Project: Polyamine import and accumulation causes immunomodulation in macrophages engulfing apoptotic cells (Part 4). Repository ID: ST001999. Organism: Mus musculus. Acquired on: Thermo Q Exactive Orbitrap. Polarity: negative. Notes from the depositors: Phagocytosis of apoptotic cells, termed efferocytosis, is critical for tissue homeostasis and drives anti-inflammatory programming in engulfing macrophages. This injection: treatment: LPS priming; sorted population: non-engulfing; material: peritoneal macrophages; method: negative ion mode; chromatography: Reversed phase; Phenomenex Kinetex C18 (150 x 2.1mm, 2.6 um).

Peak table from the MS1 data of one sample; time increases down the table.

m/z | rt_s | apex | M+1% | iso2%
300.043 | 108 | 9.2e4 | - | -
363.060 | 108 | 8.9e4 | 16 | -
301.041 | 108 | 7.0e4 | - | -
281.121 | 108 | 6.8e4 | - | -
223.100 | 108 | 5.9e4 | - | -
112.014 | 108 | 5.7e4 | - | -
127.013 | 108 | 4.8e4 | - | -
375.052 | 108 | 4.4e4 | - | -
160.050 | 108 | 3.8e4 | - | -
201.149 | 108 | 3.5e4 | - | -
112.003 | 108 | 3.2e4 | - | -
205.072 | 108 | 3.2e4 | - | -
276.053 | 108 | 3.0e4 | - | -
341.179 | 108 | 2.6e4 | - | -
127.025 | 108 | 2.5e4 | - | -
125.899 | 108 | 2.4e4 | - | -
209.084 | 108 | 2.4e4 | - | -
302.099 | 108 | 2.4e4 | - | -
111.030 | 108 | 2.1e4 | - | -
190.072 | 108 | 2.1e4 | - | -
139.075 | 108 | 2.1e4 | - | -
144.029 | 108 | 1.9e4 | - | -
163.078 | 108 | 1.8e4 | - | -
269.121 | 108 | 1.7e4 | - | -
212.093 | 108 | 1.6e4 | - | -
176.045 | 108 | 1.5e4 | - | -
177.040 | 108 | 1.5e4 | - | -
114.029 | 108 | 1.4e4 | - | -
297.134 | 108 | 1.4e4 | - | -
146.023 | 108 | 8.9e4 | - | -
130.050 | 108 | 7.9e4 | - | -
367.031 | 108 | 6.3e4 | - | -
143.045 | 108 | 6.2e4 | - | -
164.045 | 108 | 6.2e4 | - | -
105.018 | 108 | 5.7e4 | - | -
126.029 | 108 | 3.9e4 | - | -
122.023 | 108 | 3.6e4 | - | -
84.019 | 108 | 2.5e4 | - | -
192.077 | 108 | 2.4e4 | - | -
116.923 | 108 | 2.2e4 | - | -
355.194 | 108 | 2.2e4 | - | -
88.011 | 108 | 2.0e4 | - | -
282.083 | 108 | 1.9e4 | - | -
302.073 | 108 | 1.9e4 | - | -
237.061 | 108 | 1.6e4 | - | -
146.054 | 108 | 1.3e4 | - | -
188.057 | 108 | 1.3e4 | - | -
293.143 | 109 | 1.6e5 | - | -
96.008 | 109 | 1.4e5 | - | -
267.072 | 109 | 8.5e4 | - | -
112.998 | 109 | 8.0e4 | - | -
320.190 | 109 | 7.7e4 | - | -
103.039 | 109 | 6.3e4 | - | -
172.097 | 109 | 6.0e4 | - | -
377.021 | 109 | 6.0e4 | - | -
127.039 | 109 | 5.9e4 | - | -
111.055 | 109 | 5.1e4 | - | -
110.071 | 109 | 5.0e4 | - | -
152.967 | 109 | 4.4e4 | - | -
76.968 | 109 | 4.0e4 | - | -
155.045 | 109 | 3.3e4 | - | -
126.018 | 109 | 3.2e4 | - | -
118.931 | 109 | 2.7e4 | - | -
193.072 | 109 | 2.6e4 | - | -
144.040 | 109 | 2.4e4 | - | -
283.264 | 109 | 2.2e4 | - | -
381.102 | 109 | 2.1e4 | - | -
222.065 | 109 | 2.0e4 | - | -
216.088 | 109 | 1.8e4 | - | -
185.006 | 109 | 1.7e4 | - | -
194.973 | 109 | 1.7e4 | - | -
360.066 | 109 | 1.7e4 | - | -
140.070 | 109 | 1.7e4 | - | -
339.002 | 109 | 1.7e4 | - | -
126.935 | 109 | 1.4e4 | - | -
353.070 | 109 | 1.7e5 | 14 | -
295.137 | 109 | 1.6e5 | - | -
114.933 | 109 | 1.4e5 | - | -
293.179 | 109 | 1.2e5 | - | -
443.141 | 109 | 1.2e5 | 28 | 14
102.018 | 109 | 1.2e5 | - | -
110.023 | 109 | 1.1e5 | - | -
144.065 | 109 | 1.1e5 | - | -
112.039 | 109 | 9.7e4 | - | -
117.054 | 109 | 9.7e4 | - | -
139.050 | 109 | 7.0e4 | - | -
321.080 | 109 | 6.4e4 | - | -
178.061 | 109 | 5.2e4 | - | -
157.061 | 109 | 4.5e4 | - | -
133.039 | 109 | 4.0e4 | - | -
135.055 | 109 | 4.0e4 | - | -
367.086 | 109 | 3.8e4 | - | -
112.988 | 109 | 3.5e4 | - | -
141.054 | 109 | 2.3e4 | - | -
191.056 | 109 | 2.2e4 | - | -
174.077 | 109 | 2.0e4 | - | -
200.093 | 109 | 1.9e4 | - | -
327.093 | 109 | 1.9e4 | - | -
223.063 | 109 | 1.9e4 | - | -
194.905 | 109 | 1.9e4 | - | -
238.087 | 109 | 1.8e4 | - | -
227.165 | 109 | 1.7e4 | - | -
103.017 | 109 | 1.6e4 | - | -
131.989 | 109 | 1.6e4 | - | -
191.093 | 109 | 1.6e4 | - | -
210.078 | 109 | 1.5e4 | - | -
71.271 | 109 | 1.4e4 | - | -
169.051 | 109 | 1.4e4 | - | -
135.044 | 110 | 8.5e4 | - | -
164.082 | 110 | 2.6e4 | - | -
117.002 | 110 | 2.4e4 | - | -
88.039 | 110 | 2.3e4 | - | -
283.137 | 110 | 1.6e5 | 16 | -
116.070 | 110 | 5.5e4 | - | -
136.006 | 110 | 3.7e4 | - | -
93.027 | 110 | 1.7e4 | - | -
159.101 | 110 | 1.4e4 | - | -
91.002 | 110 | 1.8e5 | - | -
151.039 | 110 | 1.5e5 | - | -
309.170 | 110 | 1.4e5 | - | -
534.984 | 110 | 7.5e4 | - | -
152.045 | 110 | 5.0e4 | - | -
130.058 | 110 | 4.9e4 | - | -
268.191 | 110 | 4.7e4 | - | -
257.176 | 110 | 4.0e4 | - | -
159.083 | 110 | 3.7e4 | - | -
113.059 | 110 | 3.6e4 | - | -
290.197 | 110 | 3.3e4 | - | -
277.144 | 110 | 3.2e4 | - | -
135.019 | 110 | 2.9e4 | - | -
140.034 | 110 | 2.7e4 | - | -
304.212 | 110 | 2.3e4 | - | -
171.040 | 110 | 1.7e4 | - | -
203.990 | 110 | 1.7e4 | - | -
180.077 | 110 | 1.6e4 | - | -
173.117 | 110 | 1.6e4 | - | -
141.029 | 111 | 4.3e4 | - | -
141.091 | 111 | 4.2e4 | - | -
255.232 | 111 | 3.2e4 | - | -
270.974 | 111 | 2.4e4 | - | -
136.015 | 111 | 2.1e4 | - | -
158.977 | 111 | 1.9e4 | - | -
137.054 | 111 | 1.5e4 | - | -
134.023 | 111 | 1.3e4 | - | -
165.040 | 111 | 1.8e5 | - | -
92.973 | 111 | 9.3e4 | - | -
225.061 | 111 | 7.6e4 | - | -
256.191 | 111 | 7.1e4 | - | -
151.060 | 111 | 5.8e4 | - | -
307.158 | 111 | 4.9e4 | - | -
125.899 | 111 | 4.0e4 | - | -
249.149 | 111 | 3.6e4 | - | -
211.046 | 111 | 2.9e4 | - | -
118.028 | 111 | 1.5e4 | - | -
346.050 | 111 | 1.4e4 | - | -
174.991 | 111 | 1.4e4 | - | -
365.140 | 111 | 1.5e5 | - | -
343.212 | 111 | 3.3e4 | - | -
94.970 | 111 | 3.2e4 | - | -
594.962 | 111 | 3.1e4 | - | -
131.984 | 111 | 2.4e4 | - | -
120.995 | 111 | 1.9e4 | - | -
205.107 | 111 | 1.9e4 | - | -
168.040 | 111 | 1.8e4 | - | -
236.971 | 111 | 1.7e4 | - | -
252.103 | 112 | 1.0e5 | - | -
79.955 | 112 | 3.0e4 | - | -
242.943 | 112 | 2.6e4 | - | -
172.993 | 112 | 2.5e4 | - | -
228.994 | 112 | 2.5e4 | - | -
241.038 | 112 | 2.4e4 | - | -
90.018 | 112 | 1.7e4 | - | -
218.006 | 112 | 1.6e4 | - | -
359.065 | 112 | 7.6e4 | - | -
321.174 | 112 | 7.5e4 | - | -
215.165 | 112 | 6.4e4 | - | -
208.104 | 112 | 5.4e4 | - | -
321.210 | 112 | 5.2e4 | - | -
253.093 | 112 | 3.4e4 | - | -
223.028 | 112 | 3.4e4 | - | -
235.973 | 112 | 2.6e4 | - | -
100.932 | 112 | 2.6e4 | - | -
112.050 | 112 | 2.2e4 | - | -
111.044 | 112 | 1.9e4 | - | -
464.314 | 112 | 1.8e4 | - | -
194.097 | 112 | 1.7e4 | - | -
199.133 | 113 | 1.8e5 | - | -
222.120 | 113 | 1.7e5 | 25 | 11
283.103 | 113 | 1.2e5 | - | -
345.049 | 113 | 1.0e5 | - | -
118.925 | 113 | 9.2e4 | - | -
234.975 | 113 | 5.8e4 | - | -
393.158 | 113 | 3.9e4 | - | -
313.114 | 113 | 2.7e4 | - | -
305.033 | 113 | 2.5e4 | - | -
201.025 | 113 | 2.4e4 | - | -
152.001 | 113 | 2.3e4 | - | -
251.112 | 113 | 2.3e4 | - | -
147.945 | 113 | 2.0e4 | - | -
160.938 | 113 | 1.8e4 | - | -
